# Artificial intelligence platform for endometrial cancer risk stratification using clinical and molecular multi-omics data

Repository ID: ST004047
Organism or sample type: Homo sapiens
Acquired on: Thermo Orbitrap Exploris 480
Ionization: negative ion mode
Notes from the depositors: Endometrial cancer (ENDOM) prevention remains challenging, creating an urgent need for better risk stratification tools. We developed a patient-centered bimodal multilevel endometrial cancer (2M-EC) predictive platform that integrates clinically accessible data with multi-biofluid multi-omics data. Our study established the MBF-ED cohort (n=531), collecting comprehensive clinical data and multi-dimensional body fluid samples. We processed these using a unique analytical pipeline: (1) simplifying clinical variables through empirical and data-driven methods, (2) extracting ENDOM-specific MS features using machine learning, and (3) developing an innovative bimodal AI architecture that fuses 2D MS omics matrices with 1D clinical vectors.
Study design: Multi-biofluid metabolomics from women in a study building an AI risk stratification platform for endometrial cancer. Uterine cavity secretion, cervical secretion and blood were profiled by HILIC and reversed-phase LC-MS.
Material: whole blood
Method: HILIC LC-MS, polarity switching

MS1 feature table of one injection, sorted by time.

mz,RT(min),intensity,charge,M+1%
115.921,10.92,1.5e6,-,-
75.009,10.92,8.1e5,-,-
286.917,10.92,8.1e5,-,-
461.965,10.92,5.0e5,-,-
100.934,10.94,2.4e6,-,-
172.998,10.94,5.0e5,-,-
125.929,10.98,1.1e6,-,-
100.934,10.99,2.4e6,-,-
115.921,10.99,1.5e6,-,-
80.917,11.03,1.2e6,-,-
95.980,11.05,1.2e6,-,-
101.061,11.05,7.5e5,-,-
100.934,11.09,3.0e6,-,-
80.917,11.09,1.3e6,-,-
244.906,11.09,7.9e5,-,-
310.878,11.09,4.9e5,-,-
125.929,11.17,1.4e6,-,-
73.030,11.18,9.9e5,-,-
101.061,11.22,8.2e5,-,-
121.030,11.22,5.9e5,-,-
87.009,11.23,5.9e5,-,-
115.921,11.24,2.0e6,-,-
78.919,11.26,1.3e6,-,-
100.934,11.30,3.1e6,-,-
80.917,11.33,1.3e6,-,-
95.980,11.34,1.2e6,-,-
102.020,11.38,4.7e5,-,-
80.917,11.39,1.5e6,-,-
99.926,11.39,6.3e5,-,-
100.934,11.40,3.3e6,-,-
114.934,11.40,1.1e6,-,-
87.009,11.43,6.6e5,-,-
75.009,11.50,1.0e6,-,-
118.927,11.51,6.2e5,-,-
80.917,11.54,1.3e6,-,-
114.935,11.56,9.6e5,-,-
87.009,11.59,6.9e5,-,-
101.061,11.60,8.1e5,-,-
76.970,11.63,7.6e6,-,-
121.030,11.65,7.3e5,-,-
134.047,11.65,6.6e5,-,-
101.061,11.66,8.6e5,-,-
112.015,11.66,7.8e5,-,-
75.009,11.74,9.6e5,-,-
80.917,11.75,1.5e6,-,-
87.009,11.75,7.6e5,-,-
101.061,11.83,8.6e5,-,-
114.935,11.88,9.5e5,-,-
80.917,11.92,1.5e6,-,-
118.927,11.92,6.5e5,-,-
134.047,11.92,6.0e5,-,-
